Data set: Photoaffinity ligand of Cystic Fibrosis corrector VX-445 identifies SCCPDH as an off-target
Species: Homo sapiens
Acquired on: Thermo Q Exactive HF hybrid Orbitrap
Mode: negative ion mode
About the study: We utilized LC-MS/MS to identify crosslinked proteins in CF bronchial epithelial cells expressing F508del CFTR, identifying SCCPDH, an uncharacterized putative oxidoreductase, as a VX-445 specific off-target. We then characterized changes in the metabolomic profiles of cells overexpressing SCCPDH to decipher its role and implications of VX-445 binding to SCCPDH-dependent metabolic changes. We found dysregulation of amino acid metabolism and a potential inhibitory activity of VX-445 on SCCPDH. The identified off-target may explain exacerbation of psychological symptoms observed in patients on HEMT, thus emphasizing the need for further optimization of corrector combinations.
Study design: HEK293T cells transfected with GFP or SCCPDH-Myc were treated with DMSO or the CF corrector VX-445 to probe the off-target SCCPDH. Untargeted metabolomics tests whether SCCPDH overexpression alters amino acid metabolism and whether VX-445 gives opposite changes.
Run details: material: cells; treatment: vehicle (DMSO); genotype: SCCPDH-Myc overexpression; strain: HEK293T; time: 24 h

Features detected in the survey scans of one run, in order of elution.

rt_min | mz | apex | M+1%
1.80 | 207.005 | 2.5e4 | -
1.80 | 526.165 | 2.3e4 | -
1.80 | 82.954 | 7.8e4 | -
1.80 | 313.081 | 6.8e4 | -
1.80 | 267.010 | 4.8e4 | -
1.80 | 235.003 | 3.3e4 | -
1.80 | 153.981 | 2.7e4 | -
1.80 | 212.998 | 2.6e4 | -
1.81 | 281.070 | 9.1e4 | -
1.81 | 513.176 | 7.1e4 | 24
1.81 | 124.991 | 4.0e4 | -
1.81 | 432.027 | 3.3e4 | 43
1.81 | 96.960 | 3.3e4 | -
1.81 | 421.012 | 3.2e4 | -
1.81 | 375.156 | 2.8e4 | -
1.81 | 547.021 | 2.6e4 | -
1.81 | 253.010 | 2.3e4 | -
1.81 | 224.999 | 2.2e4 | -
1.81 | 354.052 | 4.2e4 | -
1.81 | 423.007 | 4.0e4 | -
1.81 | 469.029 | 3.8e4 | -
1.81 | 308.089 | 3.0e4 | -
1.81 | 317.023 | 2.4e4 | -
1.81 | 186.998 | 3.6e4 | -
1.81 | 230.988 | 2.4e4 | -
1.82 | 134.864 | 9.5e4 | -
1.82 | 438.167 | 6.8e4 | 26
1.82 | 136.862 | 4.1e4 | -
1.83 | 413.005 | 2.6e4 | -
1.83 | 74.025 | 3.2e4 | -
1.84 | 158.082 | 4.0e4 | -
1.84 | 136.862 | 3.9e4 | -
1.84 | 164.996 | 2.5e4 | -
1.85 | 170.045 | 5.9e4 | -
1.85 | 353.049 | 2.0e5 | -
1.86 | 144.066 | 5.1e4 | -
1.86 | 342.088 | 4.7e4 | -
1.87 | 106.040 | 6.4e4 | -
1.87 | 204.981 | 2.7e4 | -
1.88 | 173.045 | 4.4e4 | -
1.88 | 160.841 | 3.2e4 | -
1.88 | 162.838 | 2.5e4 | -
1.88 | 189.076 | 2.3e4 | -
1.89 | 187.860 | 7.9e4 | -
1.89 | 189.858 | 5.1e4 | -
1.89 | 141.867 | 3.0e4 | -
1.89 | 199.804 | 2.4e4 | -
1.90 | 197.807 | 4.4e4 | -
1.90 | 195.810 | 3.9e4 | -
1.91 | 106.041 | 1.8e5 | -
1.91 | 308.089 | 2.4e4 | -
1.92 | 201.996 | 3.3e4 | -
1.93 | 245.903 | 6.1e4 | -
1.93 | 106.040 | 2.3e5 | -
1.93 | 243.891 | 2.8e4 | -
1.94 | 216.944 | 3.7e4 | -
1.94 | 136.862 | 3.5e4 | -
1.94 | 103.920 | 1.4e5 | -
1.94 | 236.093 | 1.1e5 | -
1.94 | 257.005 | 2.3e4 | -
1.95 | 99.009 | 9.4e4 | -
1.95 | 298.930 | 5.4e4 | -
1.95 | 171.066 | 1.0e5 | -
1.95 | 233.934 | 4.6e4 | -
1.95 | 178.050 | 7.1e4 | -
1.95 | 127.076 | 3.0e4 | -
1.96 | 90.010 | 2.6e4 | -
1.96 | 110.975 | 2.2e5 | -
1.96 | 115.920 | 3.9e4 | -
1.96 | 295.922 | 2.3e4 | -
1.97 | 165.019 | 1.0e5 | -
1.97 | 243.906 | 4.5e4 | -
1.97 | 299.088 | 2.5e4 | -
1.98 | 110.975 | 2.2e5 | -
1.98 | 248.922 | 1.1e5 | -
1.98 | 243.892 | 4.5e4 | -
1.98 | 242.896 | 3.9e4 | -
1.98 | 197.906 | 3.7e4 | -
1.98 | 134.894 | 3.3e4 | -
1.98 | 121.029 | 3.0e4 | -
1.98 | 195.953 | 2.8e4 | -
1.98 | 136.862 | 2.8e4 | -
1.98 | 244.903 | 2.4e4 | -
1.98 | 248.893 | 3.8e4 | -
1.98 | 186.905 | 3.1e4 | -
1.98 | 93.046 | 1.1e5 | -
1.99 | 265.912 | 2.9e4 | -
1.99 | 244.897 | 1.5e5 | -
1.99 | 161.913 | 9.2e4 | -
1.99 | 159.886 | 6.0e4 | -
2.00 | 137.035 | 1.9e5 | 7
2.00 | 213.916 | 7.3e4 | -
2.00 | 249.849 | 2.3e4 | -
2.00 | 103.920 | 1.9e5 | -
2.00 | 497.168 | 5.9e4 | -
2.01 | 239.904 | 2.1e5 | -
2.01 | 336.879 | 3.7e4 | -
2.01 | 249.892 | 1.0e5 | -
2.01 | 493.013 | 2.7e4 | -
2.01 | 124.983 | 2.5e4 | -
